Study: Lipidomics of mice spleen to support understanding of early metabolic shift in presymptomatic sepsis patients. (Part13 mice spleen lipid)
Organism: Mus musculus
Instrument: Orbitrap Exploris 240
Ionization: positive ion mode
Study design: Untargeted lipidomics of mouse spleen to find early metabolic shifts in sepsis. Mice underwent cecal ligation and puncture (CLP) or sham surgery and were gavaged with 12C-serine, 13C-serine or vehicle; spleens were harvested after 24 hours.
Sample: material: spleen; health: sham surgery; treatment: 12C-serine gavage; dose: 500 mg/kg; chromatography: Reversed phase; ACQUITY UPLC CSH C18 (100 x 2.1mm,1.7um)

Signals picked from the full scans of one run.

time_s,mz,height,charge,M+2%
381,968.260,2.7e6,-,-
381,969.261,2.6e6,1,48
381,841.154,1.6e6,1,80
381,740.547,1.3e6,1,24
381,681.472,1.1e6,1,-
381,954.241,8.9e5,1,79
381,862.216,3.8e5,-,-
381,863.215,3.8e5,-,-
382,864.227,5.5e6,1,70
382,726.531,2.6e6,1,15
382,940.229,2.4e6,1,71
382,768.553,1.4e6,1,-
382,1042.279,5.0e5,1,76
382,917.150,3.9e5,-,-
383,933.127,5.2e5,1,-
383,918.152,4.2e5,-,-
383,732.207,3.9e5,-,-
383,649.256,4.8e5,-,-
383,731.209,4.3e5,-,-
384,986.216,2.4e6,1,78
384,648.254,6.8e5,-,-
384,910.219,6.1e5,1,-
384,650.254,4.0e5,-,-
385,1014.248,9.1e5,1,69
385,450.431,8.0e5,1,-
387,647.144,4.9e5,1,38
387,743.174,7.3e5,-,-
387,878.240,6.7e5,-,-
387,653.124,4.3e5,1,56
387,802.247,3.7e5,1,-
388,522.150,2.7e6,1,31
388,654.247,1.6e6,1,42
388,788.232,1.4e6,1,64
388,804.262,5.9e5,1,-
388,896.258,5.0e5,-,-
389,745.175,4.2e5,-,-
389,842.198,4.0e5,-,-
390,892.256,2.2e6,1,68
390,671.242,8.9e5,-,-
391,726.141,3.5e6,1,-
391,871.569,7.7e5,-,-
391,672.240,7.2e5,-,-
391,775.548,4.6e5,-,-
392,759.277,4.0e6,-,-
392,764.520,2.5e6,1,15
392,593.158,2.3e6,1,-
392,672.174,1.9e6,-,-
392,792.573,1.3e6,1,-
392,684.203,1.3e6,-,-
392,567.070,6.1e5,-,-
392,762.273,5.5e5,-,-
392,855.205,4.5e5,-,-
392,612.164,1.9e6,1,34
392,727.235,1.6e6,-,-
392,555.177,5.1e5,-,-
392,747.219,4.3e5,-,-
393,832.585,4.3e6,1,-
393,655.195,3.8e6,1,40
393,475.003,3.2e6,1,27
393,703.150,2.3e6,-,-
393,769.141,2.2e6,1,50
393,704.147,1.8e6,-,-
393,717.230,1.5e6,1,-
393,523.097,1.2e6,1,29
393,791.121,8.9e5,1,-
393,712.166,8.8e5,-,-
393,418.995,6.4e5,-,-
393,400.985,4.3e5,-,-
394,203.086,1.8e6,-,-
394,359.029,9.3e5,1,-
394,673.173,6.6e5,-,-
394,596.222,4.9e5,-,-
394,239.095,4.3e5,-,-
394,744.304,4.1e5,-,-
394,1046.183,3.7e5,-,-
394,758.276,5.1e6,-,-
394,760.274,3.0e6,1,-
394,753.162,4.4e5,-,-
395,716.229,2.1e6,-,-
395,711.166,1.7e6,-,-
395,736.241,6.2e5,-,-
396,816.591,1.8e6,1,-
396,376.396,5.0e5,-,-
396,795.573,8.7e5,1,-
396,834.592,6.9e5,-,-
396,738.507,5.0e5,-,-
396,845.119,4.4e5,-,-
396,389.397,4.0e5,-,-
397,570.548,2.9e6,1,-
397,742.561,2.0e6,1,-
397,798.527,1.1e6,1,-
397,972.255,5.3e5,-,-
397,766.533,4.9e5,-,-
397,762.178,4.3e5,-,-
398,756.554,5.5e6,1,11
398,730.538,1.2e6,1,21
398,722.511,4.7e5,-,-
398,790.537,2.2e6,1,-
398,882.601,1.7e6,1,-
398,794.570,1.6e6,-,-
398,812.544,5.8e5,-,-
399,706.539,5.3e5,1,-
400,369.352,3.9e6,1,-
400,762.507,2.0e6,1,-
400,716.559,8.5e5,1,-
400,972.164,6.7e5,1,76
400,858.601,6.3e5,1,-
400,780.554,4.4e5,-,-
400,824.544,3.8e5,1,-
401,766.575,3.1e6,1,9
401,986.216,1.7e6,1,88
401,371.264,1.5e6,2,-
401,904.591,1.4e6,1,17
401,892.300,6.7e5,1,74
401,659.490,5.2e5,2,-
401,371.241,5.2e5,-,-
401,718.536,4.3e5,1,-
402,630.193,5.9e5,-,-
402,696.497,5.0e5,1,-
402,887.565,3.8e5,-,-
402,1000.268,2.9e6,1,89
402,722.548,1.2e6,2,-
403,725.557,4.2e6,1,10
403,882.282,4.5e5,-,-
403,1014.249,4.0e5,1,67
403,1406.143,6.5e5,1,25
403,741.528,5.8e5,1,-
403,704.514,4.4e5,-,-
403,1029.300,3.8e5,1,60
404,928.592,9.9e5,1,18
405,801.162,1.3e6,1,59
405,842.154,7.1e5,1,41
405,787.528,5.5e5,1,-
406,892.256,1.4e6,1,80
406,878.244,1.0e6,1,69
406,893.192,9.3e5,-,-
406,894.192,8.6e5,1,43
406,841.153,7.8e5,-,-
406,857.129,7.4e5,1,70
406,580.192,4.0e5,1,35
407,520.225,1.8e6,1,26
407,864.230,3.8e6,1,63
407,668.262,4.1e5,1,-
407,875.181,3.9e5,1,-
408,640.231,5.4e6,1,41
409,828.551,1.0e6,1,22
409,740.522,7.5e5,-,-
411,940.228,4.1e6,-,-
411,941.229,3.9e6,1,51
411,954.244,1.6e6,1,84
411,918.147,6.9e5,1,57
411,968.259,3.1e6,1,78
411,933.126,1.0e6,1,77
411,770.570,5.3e5,1,-
412,910.218,2.8e6,1,-
412,917.148,7.1e5,-,-
413,772.528,8.9e5,1,13
413,728.520,5.4e5,-,-
413,812.323,7.9e5,1,59
415,1164.137,1.3e6,1,109
415,892.302,4.6e5,1,-
416,1220.199,5.3e5,1,108
417,760.201,3.4e6,1,54
417,788.233,6.2e5,1,59
419,1000.268,1.5e6,1,83
419,938.253,5.9e5,1,-
420,986.216,3.4e6,1,85
420,875.181,5.6e5,1,69
420,1075.288,7.7e5,1,61
420,1074.287,7.1e5,-,-
420,966.280,6.7e5,1,-
421,1014.248,8.2e5,1,77
422,832.585,6.1e6,1,19
422,1042.278,1.3e6,1,87
422,874.491,5.2e5,1,-
422,714.251,4.0e5,1,-
423,858.525,7.5e5,1,18
425,792.591,3.8e6,1,14
425,858.600,2.8e6,1,-
425,729.590,6.4e5,1,-
425,804.266,4.6e5,1,-
426,747.188,9.4e5,1,36
426,1060.233,6.9e5,1,92
426,896.165,4.9e5,-,-
426,820.169,4.5e5,1,59
428,526.483,7.5e5,-,-
428,897.168,5.7e5,-,-
428,225.043,5.8e5,-,-
428,599.571,5.7e5,1,-
429,746.190,3.1e6,-,-
429,771.275,1.5e6,-,-
429,785.284,1.0e6,-,-
429,750.216,5.4e5,-,-
429,227.022,4.2e5,-,-
430,745.191,2.9e6,-,-
430,268.978,6.3e5,-,-
430,288.922,4.3e5,-,-
430,341.018,3.9e5,-,-
430,765.192,2.7e6,1,60
430,359.029,2.1e6,1,-
